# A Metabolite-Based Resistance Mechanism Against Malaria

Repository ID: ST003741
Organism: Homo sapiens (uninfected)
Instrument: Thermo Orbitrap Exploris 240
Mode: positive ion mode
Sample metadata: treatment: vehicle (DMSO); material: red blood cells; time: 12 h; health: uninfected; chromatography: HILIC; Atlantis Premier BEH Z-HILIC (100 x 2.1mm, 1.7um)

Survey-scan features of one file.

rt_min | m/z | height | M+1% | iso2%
17.29 | 798.473 | 1.6e5 | - | -
17.29 | 895.111 | 1.2e5 | - | -
17.30 | 857.268 | 4.1e5 | - | -
17.30 | 889.705 | 3.9e5 | - | -
17.30 | 888.175 | 3.5e5 | - | -
17.30 | 842.055 | 2.7e5 | - | -
17.30 | 892.233 | 2.7e5 | - | -
17.30 | 802.101 | 2.6e5 | - | -
17.30 | 800.365 | 2.5e5 | - | -
17.30 | 838.665 | 2.4e5 | - | -
17.30 | 893.526 | 2.1e5 | - | -
17.30 | 840.778 | 2.1e5 | - | -
17.30 | 800.471 | 1.9e5 | - | -
17.30 | 886.468 | 1.8e5 | - | -
17.30 | 793.946 | 1.8e5 | - | -
17.30 | 793.894 | 1.7e5 | - | -
17.30 | 802.418 | 1.7e5 | 68 | -
17.30 | 93.464 | 1.6e5 | - | -
17.30 | 893.470 | 1.6e5 | - | -
17.30 | 889.118 | 1.5e5 | - | -
17.30 | 847.831 | 1.2e5 | - | -
17.30 | 849.219 | 9.2e4 | - | -
17.30 | 93.457 | 8.4e4 | - | -
17.32 | 794.841 | 3.2e5 | - | -
17.32 | 800.313 | 2.8e5 | - | -
17.32 | 847.108 | 2.1e5 | - | -
17.32 | 850.559 | 1.9e5 | - | -
17.32 | 886.530 | 1.7e5 | - | -
17.32 | 888.704 | 1.7e5 | - | -
17.32 | 794.314 | 1.6e5 | - | -
17.32 | 721.478 | 1.6e5 | - | -
17.32 | 714.726 | 1.5e5 | - | -
17.32 | 192.976 | 1.5e5 | - | -
17.32 | 802.472 | 1.3e5 | - | -
17.32 | 149.953 | 1.2e5 | - | -
17.34 | 894.172 | 2.2e5 | - | -
17.34 | 844.054 | 2.1e5 | - | -
17.34 | 779.336 | 1.9e5 | - | -
17.34 | 893.643 | 1.8e5 | - | -
17.34 | 794.631 | 1.7e5 | - | -
17.34 | 759.201 | 1.6e5 | - | -
17.34 | 889.409 | 1.6e5 | - | -
17.34 | 849.050 | 1.4e5 | - | -
17.34 | 839.444 | 1.3e5 | - | -
17.34 | 840.110 | 1.3e5 | - | -
17.34 | 897.169 | 1.2e5 | - | -
17.34 | 887.646 | 1.0e5 | - | -
17.35 | 844.829 | 2.4e5 | - | -
17.35 | 887.171 | 1.7e5 | - | -
17.35 | 755.199 | 1.1e5 | - | -
17.37 | 892.939 | 2.8e5 | - | -
17.37 | 797.685 | 2.8e5 | - | -
17.37 | 798.997 | 1.9e5 | - | -
17.37 | 891.528 | 1.6e5 | - | -
17.37 | 886.172 | 1.4e5 | - | -
17.37 | 756.450 | 1.4e5 | - | -
17.37 | 98.968 | 9.1e4 | - | -
17.37 | 895.229 | 9.1e4 | - | -
17.37 | 158.961 | 7.7e4 | - | -
17.38 | 798.105 | 2.1e5 | - | -
17.38 | 889.235 | 1.6e5 | - | -
17.38 | 688.548 | 1.4e5 | - | -
17.38 | 887.468 | 1.4e5 | - | -
17.38 | 837.331 | 1.3e5 | - | -
17.38 | 756.651 | 1.0e5 | - | -
17.38 | 813.110 | 1.0e5 | - | -
17.38 | 758.551 | 9.0e4 | - | -
17.40 | 890.116 | 1.7e5 | - | -
17.40 | 846.940 | 1.4e5 | - | -
17.40 | 779.882 | 1.2e5 | - | -
17.40 | 896.879 | 7.9e4 | - | -
17.41 | 888.881 | 2.6e5 | - | -
17.41 | 795.579 | 1.6e5 | - | -
17.41 | 891.351 | 1.4e5 | - | -
17.41 | 837.773 | 1.2e5 | - | -
17.41 | 845.771 | 1.1e5 | - | -
17.41 | 886.351 | 1.0e5 | - | -
17.41 | 758.200 | 1.0e5 | - | -
17.41 | 840.834 | 8.2e4 | - | -
17.41 | 840.053 | 8.2e4 | - | -
17.43 | 896.527 | 1.8e5 | - | -
17.43 | 844.000 | 1.5e5 | - | -
17.43 | 896.936 | 1.4e5 | - | -
17.43 | 721.096 | 1.3e5 | - | -
17.43 | 779.335 | 9.2e4 | - | -
17.43 | 892.820 | 8.4e4 | - | -
17.43 | 805.530 | 8.0e4 | - | -
17.44 | 896.996 | 1.1e5 | - | -
17.44 | 858.339 | 8.9e4 | - | -
17.44 | 802.261 | 8.8e4 | - | -
17.44 | 756.349 | 8.0e4 | - | -
17.44 | 798.526 | 7.1e4 | - | -
17.46 | 894.114 | 1.3e5 | - | -
17.46 | 894.587 | 9.8e4 | - | -
17.47 | 839.221 | 8.2e4 | 92 | -
17.49 | 896.820 | 8.0e4 | - | -
17.53 | 72.081 | 2.9e5 | - | -
17.53 | 892.294 | 9.4e4 | - | -
17.55 | 143.154 | 1.4e5 | - | -
17.55 | 156.149 | 8.3e4 | - | -
